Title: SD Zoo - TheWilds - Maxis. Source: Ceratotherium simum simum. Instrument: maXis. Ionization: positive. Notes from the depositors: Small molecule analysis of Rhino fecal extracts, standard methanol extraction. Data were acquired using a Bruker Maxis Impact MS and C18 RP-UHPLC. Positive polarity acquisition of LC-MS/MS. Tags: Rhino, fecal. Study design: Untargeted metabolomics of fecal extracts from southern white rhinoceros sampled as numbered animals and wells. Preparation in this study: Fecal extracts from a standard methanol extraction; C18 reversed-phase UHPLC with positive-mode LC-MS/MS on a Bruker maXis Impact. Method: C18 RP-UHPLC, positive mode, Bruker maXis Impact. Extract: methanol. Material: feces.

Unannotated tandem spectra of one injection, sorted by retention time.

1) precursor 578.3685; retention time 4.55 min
strong (>30%): 578.3677
medium (5-30%): 123.0824 137.0587 195.1393 213.1501 287.1393 575.3177
weak (<5%): 133.0983 140.0681 148.0793 159.1150 163.1146 173.0627 195.0888 196.1464 197.0778 261.1064 335.1508 346.2008 349.2010 397.1413 422.2485 423.2522 487.3095 519.2673 576.2881 576.3449

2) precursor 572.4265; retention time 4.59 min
strong (>30%): 255.1857 494.3952 512.4047 555.2984 572.4264
medium (5-30%): 128.1082 166.0503 213.1954 225.1409 239.1579 241.1698 243.1866 254.1789 256.1927 272.2341 305.1324 313.1228 389.2475 390.2551 495.3968 513.4080 556.2994
weak (<5%): 148.0765 226.1474 227.1575 230.2203 244.1938 554.4187

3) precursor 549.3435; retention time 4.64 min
strong (>30%): 299.1761 300.1836 549.3418
medium (5-30%): 301.1884 424.2602 425.2663 426.2707

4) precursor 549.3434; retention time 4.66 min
strong (>30%): 299.1763 300.1830 301.1867 549.3421
medium (5-30%): 424.2628 425.2688 426.2800 547.3246
weak (<5%): 137.0590 197.0819 267.1144 427.2843

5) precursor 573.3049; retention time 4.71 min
strong (>30%): 255.1860
medium (5-30%): 123.0431 151.0686 155.1037 199.1803 227.1504 240.1564 243.1887 254.1796 256.1910 257.1943 297.1274 313.1195 434.1978 445.2674 462.1519 529.3533 555.3034 557.2960 571.3254 573.3005
weak (<5%): 169.0879 209.0797 261.1567 281.1326 311.1456 317.0511 452.1793

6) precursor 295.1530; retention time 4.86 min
strong (>30%): 279.0755
medium (5-30%): 123.0433 139.0126 145.1044 184.1276 210.0811 239.0600 259.0682 264.0496 280.0761 295.1515
weak (<5%): 97.9911 109.0465 119.0855 137.0935 173.1317 293.1370

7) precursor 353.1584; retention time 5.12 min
strong (>30%): 353.1586
medium (5-30%): 107.0871 123.0815 135.0856 143.0831 235.0940 237.1133 351.2124
weak (<5%): 123.0427 159.1161

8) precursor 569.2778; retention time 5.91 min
strong (>30%): 569.2769
weak (<5%): 97.0658 121.0627 123.0428 137.0573 138.0633 209.0781 237.1098 245.1677 251.1252 257.1629 267.1183 281.1277 283.1148 295.1113 295.1529 311.1492 323.1474 325.1356 327.1367 339.1371 351.1795 481.2229 496.2465 523.2455 524.2333 541.2869 567.2772

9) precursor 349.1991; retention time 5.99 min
strong (>30%): 349.1984
medium (5-30%): 293.1359
weak (<5%): 123.0421 175.0297 235.0933

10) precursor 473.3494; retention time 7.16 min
strong (>30%): 473.3461
weak (<5%): 123.0424 123.0806 145.1023 165.0532 181.0853 198.0713 237.1076 253.1054 267.1203 271.1161 471.2236

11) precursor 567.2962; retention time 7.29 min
strong (>30%): 567.2951
medium (5-30%): 123.0415 181.0844 237.1118 323.1419 508.2877 565.2476
weak (<5%): 163.0743 177.1674 179.0690 205.0830 209.0762 249.1131 271.1166 309.1306 437.2090 479.2412

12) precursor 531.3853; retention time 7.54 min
strong (>30%): 531.3870
medium (5-30%): 123.0433
weak (<5%): 137.0580 139.0726 183.0671 197.0794 211.0909 251.0899 256.1214 269.1376 283.1145 295.1491 302.1860 495.3034 529.3049 529.3799

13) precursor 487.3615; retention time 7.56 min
strong (>30%): 487.3610
medium (5-30%): 133.1011 137.0585 149.0930 197.0809
weak (<5%): 127.0745 134.1048 137.0157 209.0805 449.2935

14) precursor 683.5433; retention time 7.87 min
strong (>30%): 353.2667 354.2700
medium (5-30%): 123.0406 137.0596 197.0792 237.1107 251.1217 279.1176 295.1138 295.1490 351.1806 353.1583 355.1660 365.1932
weak (<5%): 161.0960 164.0844 165.0534 209.1174 225.0692 367.1776

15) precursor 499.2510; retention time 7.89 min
strong (>30%): 123.0427 123.0809 195.0993 235.1315 237.1111 251.1279 295.1549 309.1703
medium (5-30%): 141.0936 165.0515 179.0664 179.1033 181.0840 193.0843 197.0750 219.1007 238.1128 253.1035 255.1441 268.1243 279.1230 309.1299 351.1828 497.3145 497.3636 499.2498

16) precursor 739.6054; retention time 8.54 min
strong (>30%): 381.2964
medium (5-30%): 123.0418 137.0575 181.0850 205.0457 209.0799 237.1096 253.1029 327.1788 367.1835 381.1879 382.3029
weak (<5%): 163.1158 191.1050 239.1273 267.1327 268.1189 295.1489 325.1654 337.1646 351.1772 369.1875 385.2310 393.2141 409.2284 441.2093 737.3830 737.4764

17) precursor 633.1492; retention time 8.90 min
strong (>30%): 633.1490
medium (5-30%): 123.0432 181.0825 197.0798 237.1124 295.1543 311.1483 329.1565 631.3149
weak (<5%): 137.0589 163.1134 179.0657 193.0833 195.0991 209.0801 211.0970 239.1268 253.1438 271.1185 325.1640 327.1415 329.2498 351.1797 353.1444 357.0666 367.1797 385.1806 631.4773

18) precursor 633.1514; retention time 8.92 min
strong (>30%): 633.1505
medium (5-30%): 123.0423 125.0208 137.0562 181.0827 193.0861 195.0993 197.0804 221.1176 223.0949 235.1317 237.1103 239.1246 279.1597 291.1579 295.1544 311.1452 329.1562 341.1548
weak (<5%): 123.0812 183.1051 209.0842 293.1380 307.1524 313.1642 319.1918 327.1237 631.2925

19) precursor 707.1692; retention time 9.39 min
strong (>30%): 707.1695
medium (5-30%): 137.0566 237.1116 311.1488
weak (<5%): 163.0753 181.0851 183.0644 193.0854 197.0782 200.9545 211.0941 223.0670 251.1265 255.1210 267.1200 275.1635 283.1112 295.1571 309.1402 325.1585 337.1658 351.1756 357.0766 365.1971 367.1834 409.2224 705.3786 705.5298

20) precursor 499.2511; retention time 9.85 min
strong (>30%): 123.0425 179.0673 181.0840 195.0992 237.1108 295.1523
medium (5-30%): 137.0593 153.0520 158.9646 163.0741 165.0524 177.0880 193.0849 197.0780 209.0812 235.1313 251.1271 265.1065 267.1207 293.1411 307.1470 309.1678 311.1521 325.1602 351.1780 369.1867 497.2671 499.2549

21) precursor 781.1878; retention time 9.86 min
strong (>30%): 781.1902
medium (5-30%): 123.0433 137.0594 165.0549 177.0879 181.0825 193.0831 195.0999 197.0774 211.0968 216.9227 237.1110 251.1272 269.1370 283.1162 295.1530 299.0627 307.1535 311.1466 351.1756 355.0760 369.1878 381.1869 385.1873 425.2178 439.1994
weak (<5%): 323.1537 397.1858

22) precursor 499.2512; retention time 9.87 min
strong (>30%): 123.0429 179.0685 181.0840 195.1006 197.0793 237.1109 251.1249 295.1515
medium (5-30%): 121.0620 137.0598 163.0731 179.1047 193.0845 211.0952 223.0930 235.1289 238.1146 239.0903 253.1039 255.1187 267.1220 279.1575 309.1675 311.1490 369.1902 497.2375 497.2750 499.2484

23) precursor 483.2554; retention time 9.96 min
strong (>30%): 123.0432 179.0690 181.0848 195.0993 237.1095 295.1520
medium (5-30%): 121.0616 137.0587 139.0727 163.0728 177.0902 193.0846 197.0789 209.0808 221.1133 223.0949 235.1315 251.1267 253.1427 277.1445 293.1365 293.1701 309.1306 309.1633 353.1946 409.2201 481.2423 483.2574

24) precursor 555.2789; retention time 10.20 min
strong (>30%): 123.0432 137.0582 179.0685 181.0855 193.0851 195.1006 237.1096 251.1258 293.1338 295.1507 311.1440 553.3027
medium (5-30%): 177.0899 183.0631 197.0793 209.0797 223.0947 235.1296 239.0884 249.1113 265.1406 267.1176 307.1535 309.1296 309.1668 323.1483 353.1983 555.2778

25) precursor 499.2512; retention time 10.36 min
strong (>30%): 123.0432 179.0690 181.0838 193.0847 195.0993 197.0794 235.1308 237.1092 295.1517
medium (5-30%): 137.0594 158.9651 177.0893 221.1148 223.0937 238.1135 239.0918 251.1270 253.1020 267.1262 269.1371 293.1342 309.1694 311.1471 325.1622 337.1623 369.1866 497.2653 499.2513

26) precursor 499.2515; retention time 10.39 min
strong (>30%): 123.0427 137.0579 179.0668 181.0840 193.0834 195.0998 237.1102 251.1275 295.1530 309.1695
medium (5-30%): 158.9635 177.0890 197.0791 209.0777 221.1148 223.0928 226.9539 235.1304 238.1138 253.1020 255.1221 267.1233 309.1327 311.1450 325.1617 369.1925 497.2750 499.2473

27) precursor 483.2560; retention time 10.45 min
strong (>30%): 123.0423 179.0688 181.0847 193.0850 195.0994 223.0944 235.1320 237.1098 295.1507 481.2668
medium (5-30%): 137.0564 177.0903 179.1057 197.0779 209.0790 221.1175 238.1135 251.1268 253.1028 267.1186 277.1436 293.1362 296.1563 309.1332 309.1658 351.1790 353.1927 483.2561

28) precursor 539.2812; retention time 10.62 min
strong (>30%): 123.0416 179.0669 181.0837 195.1007 237.1098 295.1507 539.2817
medium (5-30%): 137.0583 193.0851 197.0791 200.9532 205.0841 209.0785 235.1292 251.1238 267.1181 279.1237 282.2788 293.1371 293.1703 296.1570 309.1652 311.1453 349.1604 351.1800 353.1909 537.2614 537.3010

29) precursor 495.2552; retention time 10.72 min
strong (>30%): 123.0416 179.0694 181.0844 193.0841 195.0996 209.0795 237.1099 251.1258 267.1212 295.1521 493.2508
medium (5-30%): 90.9773 121.0620 137.0577 158.9645 177.0882 179.1039 191.0298 197.0791 221.1147 249.1085 253.1054 253.1382 265.1076 293.1385 309.1617 325.1601 495.2556

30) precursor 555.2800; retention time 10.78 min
strong (>30%): 123.0420 158.9667 179.0693 181.0846 193.0852 195.0995 197.0806 235.1326 237.1110 251.1270 295.1522 311.1489
medium (5-30%): 90.9772 137.0584 163.0743 177.0902 179.1041 209.0797 223.0953 226.9509 253.1072 253.1384 255.1218 267.1219 309.1690 351.1816 553.2897 555.2794

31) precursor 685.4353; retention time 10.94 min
strong (>30%): 685.4351
medium (5-30%): 123.0431 137.0592 237.1095 295.1514 323.1464
weak (<5%): 139.0757 153.0535 165.0520 179.0694 181.0843 193.0834 195.1003 197.0795 209.0797 216.9259 226.9532 255.1193 267.1207 279.1244 311.1469 325.1643 353.1931 367.1737 369.1925 381.1852 385.1830 683.4399

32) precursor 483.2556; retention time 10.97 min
strong (>30%): 123.0427 181.0824 193.0844 195.0993 237.1110 295.1521
medium (5-30%): 137.0577 163.0742 179.0675 180.0741 197.0777 207.0992 209.0801 223.0959 235.1317 238.1148 249.1097 251.1255 293.1357 293.1737 296.1574 309.1668 311.1474 325.1602 351.1799 353.1902 481.2396 483.2566

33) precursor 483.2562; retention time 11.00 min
strong (>30%): 123.0426 181.0846 195.0997 237.1103 295.1506
medium (5-30%): 137.0566 139.0748 177.0886 179.0701 193.0841 197.0804 209.0786 209.1160 223.0945 235.1312 251.1268 253.1069 253.1423 277.1428 293.1353 293.1736 309.1676 311.1461 351.1796 353.1946 423.2348 481.2772 483.2633

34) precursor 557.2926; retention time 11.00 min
strong (>30%): 123.0425 137.0580 158.9662 181.0838 195.1009 197.0785 237.1107 251.1275 267.1213 295.1523 311.1468
medium (5-30%): 132.9872 177.0889 179.0698 193.0836 209.0791 211.0944 216.9227 223.0946 226.9520 253.1424 293.1357 309.1690 351.2160 425.2187 555.2698 555.3169 557.2913

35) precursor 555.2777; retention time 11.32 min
strong (>30%): 123.0426 137.0584 181.0852 195.0996 226.9515 237.1104 251.1274 253.1420 267.1200 295.1535 553.2986
medium (5-30%): 158.9645 179.0679 179.1044 193.0842 197.0796 209.0785 211.0926 216.9226 223.0952 235.0937 235.1322 269.1362 277.1411 309.1706 311.1502 351.1809 369.1877

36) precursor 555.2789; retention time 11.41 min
strong (>30%): 123.0429 137.0579 158.9655 179.0687 181.0836 193.0860 195.0983 197.0785 209.0766 223.0954 226.9526 235.1323 237.1091 251.1251 253.1052 295.1539 555.2830
medium (5-30%): 132.9874 179.1050 253.1395 267.1239 293.1356 293.1733 311.1462 351.1786 369.1906 425.2131 553.2934

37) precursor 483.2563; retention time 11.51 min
strong (>30%): 123.0427 179.0694 181.0853 195.0995 237.1109 295.1525 483.2581
medium (5-30%): 121.0635 137.0579 151.0760 163.0742 177.0907 193.0845 209.0783 209.1164 223.0955 235.1316 238.1156 251.1248 253.1434 255.1236 293.1382 309.1704 311.1467 351.1785 353.1922 481.2430 481.2760

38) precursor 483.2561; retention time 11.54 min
strong (>30%): 123.0427 179.0691 181.0840 193.0849 195.0981 237.1103 295.1514
medium (5-30%): 121.0638 137.0582 163.0748 177.0882 179.1052 197.0802 209.0771 209.1131 211.0942 223.0917 235.1295 238.1141 251.1270 277.1425 293.1371 293.1764 309.1686 351.1777 353.1955 481.2658 483.2559

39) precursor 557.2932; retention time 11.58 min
strong (>30%): 123.0435 137.0585 158.9652 181.0844 195.1018 197.0798 223.0941 237.1107 251.1249 295.1517 555.2812
medium (5-30%): 177.0894 179.0667 193.0842 209.0787 211.0927 221.1170 226.9520 235.1285 238.1147 255.1205 267.1253 277.1407 311.1469 367.1749 369.1864 425.2174 557.2884

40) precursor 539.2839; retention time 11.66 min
strong (>30%): 123.0429 181.0840 193.0842 195.0996 209.0789 223.0952 237.1107 251.1252 282.2812 295.1512
medium (5-30%): 137.0580 177.0878 179.0669 197.0808 211.0941 235.1297 239.1293 249.1105 267.1248 293.1358 311.1474 351.1843 353.1930 407.2049 409.2226 537.2648 537.3008 539.2758

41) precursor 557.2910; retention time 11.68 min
strong (>30%): 123.0427 181.0839 195.1009 197.0778 226.9506 237.1112 295.1531 311.1461 555.2828 557.2940
medium (5-30%): 137.0576 158.9662 179.0691 193.0855 209.0795 235.1340 238.1142 239.0921 251.1255 255.1200 265.1005 267.1212 293.1337 307.1532 309.1684 353.1948 365.1913 369.1930

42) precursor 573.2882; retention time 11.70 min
strong (>30%): 123.0432 137.0586 181.0844 195.1001 197.0787 237.1113 251.1274 295.1522 573.2901
medium (5-30%): 121.0611 125.0211 179.0692 209.0789 211.0933 223.0934 235.1288 253.1061 255.1162 267.1212 269.1368 293.1404 309.1655 311.1441 313.1654 325.1592 327.1793 571.2822 571.3090

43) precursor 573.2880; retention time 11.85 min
strong (>30%): 123.0425 179.0697 181.0841 193.0847 195.1018 197.0802 209.0775 237.1121 251.1288 295.1520 311.1479
medium (5-30%): 103.0127 137.0584 158.9646 177.0900 211.0919 221.1173 226.9528 235.1328 239.0899 253.1044 253.1411 255.1233 323.1445 329.1590 369.1853 383.2043 571.3033

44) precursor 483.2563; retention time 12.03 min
strong (>30%): 123.0423 179.0674 181.0842 193.0834 195.0996 223.0950 237.1100 295.1533 351.1767 481.2718
medium (5-30%): 121.0643 137.0571 151.0756 163.0730 179.1047 197.0781 209.0798 209.1152 221.1171 235.1318 238.1142 251.1271 253.1429 279.1153 293.1376 309.1300 309.1661 483.2558
